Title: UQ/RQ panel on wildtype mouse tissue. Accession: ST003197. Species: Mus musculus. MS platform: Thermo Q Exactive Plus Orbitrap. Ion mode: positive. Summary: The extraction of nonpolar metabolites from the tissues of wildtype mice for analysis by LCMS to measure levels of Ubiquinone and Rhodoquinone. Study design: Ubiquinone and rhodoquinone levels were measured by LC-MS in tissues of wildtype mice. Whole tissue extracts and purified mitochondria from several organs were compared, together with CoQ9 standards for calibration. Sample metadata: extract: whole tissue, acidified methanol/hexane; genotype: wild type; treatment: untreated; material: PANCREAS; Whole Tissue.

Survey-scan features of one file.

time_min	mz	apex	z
7.41	604.531	4.8e4	-
7.41	942.781	2.0e4	-
7.42	605.428	1.8e4	-
7.44	942.767	2.0e4	-
7.45	653.450	1.7e4	-
7.45	658.516	1.6e4	-
7.46	651.452	2.5e4	-
7.46	905.837	2.2e4	-
7.46	605.539	1.8e4	-
7.49	723.507	2.1e4	-
7.49	677.474	1.9e4	-
7.53	939.733	2.4e4	-
7.53	912.717	2.3e4	-
7.53	774.449	2.1e4	-
7.53	879.605	2.0e4	-
7.53	929.265	1.9e4	2
7.53	905.638	1.6e4	-
7.53	699.397	1.5e4	-
7.54	652.446	2.6e4	-
7.54	941.739	2.0e4	-
7.54	643.370	1.6e4	-
7.55	939.717	2.1e4	-
7.59	857.769	2.0e4	-
7.60	941.726	2.1e4	-
7.63	939.722	2.2e4	1
7.63	915.726	1.7e4	-
7.68	783.572	1.6e4	-
7.69	780.557	1.8e4	-
7.69	716.554	1.7e4	-
7.71	925.767	1.7e4	-
7.72	759.580	2.1e4	-
7.72	879.622	1.9e4	-
7.72	635.464	1.7e4	-
7.73	669.624	1.9e4	-
7.74	638.606	2.7e4	1
7.74	723.508	1.8e4	1
7.75	610.598	2.2e4	1
7.75	666.640	2.2e4	-
7.75	640.592	2.2e4	1
7.75	658.510	1.7e4	-
7.76	935.712	2.6e4	1
7.76	917.694	2.1e4	1
7.76	868.705	2.0e4	-
7.76	697.656	1.8e4	1
7.76	819.600	1.7e4	-
7.77	817.451	3.1e4	-
7.77	808.579	1.9e4	-
7.80	696.653	4.0e4	-
7.81	892.689	1.6e4	-
7.81	874.790	1.6e4	-
7.83	737.553	2.1e4	-
7.87	665.464	3.8e4	1
7.87	937.742	3.4e4	1
7.87	686.396	3.2e4	-
7.87	922.750	3.0e4	-
7.87	791.547	2.2e4	-
7.87	632.635	2.1e4	-
7.87	863.620	1.9e4	-
7.87	915.705	1.6e4	-
7.87	899.749	1.6e4	-
7.87	716.557	1.6e4	-
7.87	936.715	1.5e4	-
7.88	914.736	1.8e4	-
7.89	796.525	1.5e4	-
7.90	912.734	3.3e4	-
7.90	890.819	2.2e4	-
7.90	635.463	1.7e4	-
7.90	693.469	1.5e4	-
7.92	912.746	4.1e4	-
7.92	885.696	2.8e4	-
7.92	784.584	2.1e4	-
7.97	764.528	1.8e4	-
7.99	792.555	1.6e4	-
8.00	808.582	1.9e4	-
8.01	870.732	1.9e4	-
8.01	935.706	2.8e4	-
8.01	925.747	1.6e4	-
8.02	871.734	1.9e4	-
8.02	911.710	4.2e4	-
8.02	881.753	2.0e4	-
8.03	783.569	2.0e4	-
8.03	792.569	1.6e4	-
8.04	732.550	1.7e4	-
8.04	879.600	2.6e4	-
8.04	621.440	2.3e4	-
8.04	744.569	1.7e4	-
8.04	750.528	1.7e4	-
8.04	811.582	1.5e4	-
8.05	869.712	3.7e4	-
8.05	891.684	2.5e4	-
8.05	909.691	4.4e4	1
8.05	686.402	3.7e4	1
8.05	883.676	2.8e4	1
8.05	937.725	2.7e4	-
8.05	912.726	2.6e4	-
8.05	913.723	2.6e4	-
8.05	935.706	2.6e4	-
8.05	933.688	2.4e4	-
8.05	610.610	2.2e4	-
8.05	774.433	1.8e4	-
8.05	655.382	1.6e4	1
8.05	951.665	1.6e4	-
8.05	841.677	1.5e4	-
8.05	917.705	2.5e4	-
8.05	632.646	2.0e4	-
8.06	631.542	1.8e4	-
8.06	886.707	1.7e4	-
8.07	907.652	2.2e4	-
8.07	761.596	1.8e4	-
8.07	677.473	1.5e4	-
8.08	808.583	2.1e4	-
8.08	785.590	1.6e4	-
8.08	774.447	1.8e4	1
8.09	658.511	1.7e4	-
8.09	744.569	1.6e4	-
8.10	892.689	1.6e4	-
8.10	810.580	2.5e4	-
8.10	621.440	2.4e4	-
8.10	913.719	2.4e4	-
8.10	610.611	2.4e4	1
8.10	935.686	2.1e4	-
8.10	909.676	3.2e4	-
8.10	788.617	2.3e4	-
8.11	912.717	2.4e4	-
8.11	693.469	1.6e4	-
8.11	858.663	1.5e4	-
8.11	907.660	2.7e4	-
8.11	677.483	1.6e4	-
8.11	908.676	1.5e4	-
8.11	649.444	2.1e4	1
8.11	910.678	1.9e4	-
8.11	774.433	1.5e4	-
8.13	871.721	2.3e4	-
8.13	899.749	1.7e4	-
8.13	915.708	1.6e4	-
8.13	927.737	1.6e4	-
8.13	918.709	1.5e4	-
8.13	806.568	1.8e4	-
8.14	649.445	1.7e4	-
8.14	811.583	1.5e4	-
8.14	635.463	1.8e4	-
8.15	738.507	1.6e4	-
8.15	707.487	1.5e4	-
8.15	693.468	1.5e4	-
8.15	638.605	2.2e4	-
8.15	767.534	1.6e4	-
8.17	783.573	1.7e4	-
8.17	774.446	1.8e4	-
8.17	666.639	1.6e4	-
8.18	907.656	2.9e4	-
8.18	909.683	2.2e4	-
8.18	774.435	1.7e4	-
8.18	817.450	3.2e4	-
8.18	819.599	2.0e4	1
8.18	863.618	1.9e4	-
8.18	775.573	1.9e4	-
8.19	910.791	2.8e4	-
8.19	716.553	1.8e4	1
8.19	707.491	1.8e4	-
8.19	937.706	2.0e4	-
8.20	951.796	4.2e4	1
8.20	631.547	2.4e4	-
8.20	706.498	2.0e4	-
8.20	924.782	1.5e4	-
8.20	909.263	3.6e4	-
8.20	632.650	1.9e4	-
8.20	605.419	1.8e4	-
8.20	705.509	1.5e4	-
8.20	931.868	1.6e4	-
8.21	905.860	1.6e4	-
8.21	764.523	1.9e4	-
8.21	767.533	1.5e4	-
8.21	619.431	1.5e4	-
8.21	610.611	2.0e4	-
8.21	744.567	1.6e4	-
8.22	935.828	4.6e4	-
8.22	930.865	2.5e4	-
8.22	905.836	2.3e4	-
8.22	953.773	1.6e4	-
8.22	753.511	1.5e4	-
8.22	751.527	1.8e4	-
8.22	910.263	2.0e4	-
8.23	928.750	1.7e4	-
8.23	882.661	1.5e4	-
8.23	791.550	1.5e4	-
8.23	936.828	3.5e4	-
8.23	913.725	2.5e4	-
8.24	912.706	2.2e4	-
8.24	906.841	1.7e4	-
8.24	928.763	1.7e4	-
8.24	658.518	1.7e4	-
8.25	898.750	1.8e4	1
8.26	600.471	2.3e4	-
8.27	677.475	1.8e4	-
8.27	871.737	1.6e4	-
8.27	911.782	2.7e4	-
8.28	907.664	3.2e4	-
8.28	883.671	2.9e4	-
8.28	933.688	2.5e4	-
8.28	774.446	2.5e4	1
8.28	912.719	2.0e4	-
8.28	863.626	1.9e4	-
8.28	632.647	1.9e4	-
8.28	792.559	1.5e4	-
8.28	892.694	1.5e4	-
8.28	679.482	5.0e4	-
8.28	681.487	4.2e4	-
8.28	605.418	1.9e4	-
8.28	750.526	1.6e4	-
8.29	906.863	1.8e4	-
8.29	952.800	1.8e4	-
8.29	791.546	2.0e4	-
8.29	721.497	1.6e4	-
8.29	757.464	1.5e4	-
8.30	957.804	2.0e4	-
8.30	610.597	2.0e4	1
8.30	935.811	1.8e4	-
8.31	905.838	4.0e4	-
8.31	911.782	2.6e4	-
8.31	605.545	3.3e4	-
8.31	883.662	1.8e4	-
8.32	682.484	1.6e4	-
8.32	642.511	2.0e4	-
8.32	958.291	1.7e4	-
8.32	883.650	1.7e4	-
8.33	911.714	2.3e4	-
8.33	631.551	1.8e4	-
8.33	819.598	1.7e4	-
8.33	951.807	1.6e4	-
8.33	605.420	1.5e4	-
8.33	957.291	2.2e4	-
8.33	774.448	2.0e4	-
8.33	871.721	1.7e4	-
8.33	935.682	1.7e4	-
8.34	783.575	1.8e4	-
8.34	924.769	1.6e4	-
8.34	900.766	1.5e4	-
8.34	927.772	4.0e4	1
8.34	616.467	1.7e4	-
8.35	744.563	1.7e4	-
8.35	939.739	1.7e4	-
8.35	868.705	1.6e4	-
8.36	621.444	2.3e4	-
8.36	610.599	2.1e4	-
8.36	808.585	1.6e4	-
8.36	911.714	2.3e4	-
8.37	757.467	1.7e4	-
8.37	907.657	2.1e4	-
8.38	911.777	2.1e4	-
8.38	737.552	2.5e4	-
8.38	900.769	1.9e4	-
8.38	863.619	1.6e4	-
8.38	912.711	1.8e4	-
8.39	907.669	2.3e4	-
8.39	658.513	1.9e4	-
8.39	710.512	1.6e4	-
8.39	810.579	2.5e4	-
8.39	672.530	2.3e4	-
8.39	610.611	1.8e4	-
8.39	765.528	1.6e4	-
8.41	774.448	1.6e4	-
8.41	614.490	1.9e4	-
8.41	610.612	1.8e4	-
8.41	898.750	2.0e4	-
8.42	927.766	1.9e4	-
8.42	810.584	2.4e4	-
8.42	642.517	1.8e4	-
8.42	913.721	2.5e4	-
8.42	774.435	1.5e4	-
8.43	635.465	1.9e4	-
8.43	610.600	1.9e4	-
8.43	738.507	1.5e4	-
8.43	796.525	1.6e4	-
8.43	723.509	1.9e4	-
8.44	666.639	1.5e4	-
8.44	878.835	1.7e4	-
8.44	732.552	1.6e4	-
8.44	883.770	2.8e4	1
8.45	605.419	1.9e4	-
8.45	811.588	1.5e4	-
8.45	792.556	1.5e4	-
8.45	660.493	1.7e4	-
8.46	909.678	2.7e4	-
8.46	937.724	2.6e4	-
8.46	817.450	3.3e4	-
8.46	939.734	1.8e4	-
8.46	716.553	1.7e4	-
8.46	927.753	1.6e4	-
8.46	924.774	1.6e4	-
8.47	686.404	3.2e4	-
8.47	835.572	2.7e4	1
8.47	917.702	2.3e4	-
8.47	863.622	2.2e4	-
8.47	774.448	2.1e4	1
8.47	898.749	2.0e4	-
8.47	941.729	1.5e4	-
8.47	806.558	1.5e4	-
8.47	642.507	1.5e4	-
8.47	785.595	1.7e4	-
8.48	899.754	3.7e4	-
8.48	904.855	1.8e4	-
8.48	870.720	2.3e4	-
8.48	933.693	2.2e4	-
8.48	819.599	1.9e4	-
8.48	907.664	2.8e4	-
8.48	912.721	2.5e4	-
8.48	610.600	2.4e4	-
8.48	917.709	2.4e4	1
8.48	868.706	2.0e4	-
8.48	791.544	2.0e4	-
8.48	649.442	1.9e4	1
8.48	775.575	1.8e4	-
8.48	886.702	1.8e4	-
8.48	892.692	1.7e4	-
8.48	908.680	1.5e4	-
8.48	922.745	2.8e4	-
8.48	640.592	1.6e4	-
8.49	883.774	2.0e4	-
8.49	871.725	1.6e4	1
8.49	753.519	1.5e4	-
8.49	616.466	1.9e4	-
8.49	688.524	2.0e4	-
8.49	868.714	1.5e4	-
8.50	783.571	2.0e4	-
8.50	677.476	1.6e4	-
8.50	927.732	1.6e4	-
8.50	909.662	2.7e4	1
8.50	713.446	2.5e4	-
8.50	610.597	2.1e4	-
8.50	605.537	1.9e4	-
8.50	632.645	1.8e4	-
8.50	883.647	1.7e4	-
8.51	861.618	1.5e4	-
8.51	939.740	1.6e4	-
8.51	811.595	1.6e4	-
8.52	738.516	1.7e4	-
8.52	783.563	2.1e4	-
8.52	723.510	1.8e4	-
8.52	677.470	1.7e4	-
8.52	694.487	1.6e4	-
8.53	809.573	1.6e4	-
8.53	744.569	1.6e4	-
8.53	924.775	1.7e4	-
8.53	796.543	1.5e4	-
8.53	811.583	1.6e4	-
8.54	774.446	1.7e4	-
8.54	631.543	1.6e4	-
8.54	765.525	1.5e4	-
8.55	910.691	2.0e4	-
8.55	884.662	1.8e4	-
8.55	658.506	1.7e4	-
8.55	938.731	1.6e4	-
8.55	738.513	1.7e4	-
8.55	879.609	1.6e4	-
8.56	621.439	2.5e4	-
8.56	666.642	1.7e4	1
8.56	939.742	1.5e4	-
8.57	665.463	3.2e4	-
8.57	649.442	1.7e4	-
8.57	640.591	1.8e4	-
8.58	910.682	1.8e4	-
8.58	775.572	1.6e4	-
8.59	669.623	1.6e4	-
8.59	635.463	1.9e4	-
8.60	686.406	3.1e4	-
8.60	912.715	2.3e4	-
8.60	917.708	2.2e4	1
8.60	936.714	1.7e4	-
8.60	858.667	1.5e4	-
8.60	702.537	1.6e4	-
8.61	631.551	1.6e4	-
8.61	863.620	1.7e4	-
8.61	801.595	1.5e4	1
8.62	738.506	1.9e4	-
8.62	638.603	2.1e4	-
8.62	868.704	1.7e4	-
8.62	774.436	1.6e4	-
8.62	605.418	1.7e4	-
8.62	732.549	1.6e4	-
8.63	744.567	1.8e4	-
8.63	631.542	1.7e4	-
8.63	939.748	1.5e4	-
8.63	871.721	1.7e4	-
8.63	737.547	2.0e4	-
8.64	642.511	1.8e4	-
8.64	881.640	1.6e4	-
8.65	638.604	1.8e4	-
8.65	883.665	2.2e4	-
8.66	785.587	1.7e4	-
8.66	774.431	1.6e4	-
8.67	638.615	1.9e4	-
8.67	811.591	1.6e4	-
8.68	810.583	2.7e4	-
8.68	759.579	2.3e4	-
8.68	870.717	1.8e4	-
8.68	638.602	1.8e4	-
8.68	610.613	2.6e4	-
8.68	723.504	1.7e4	-
8.68	677.474	1.5e4	-
8.68	693.481	1.5e4	-
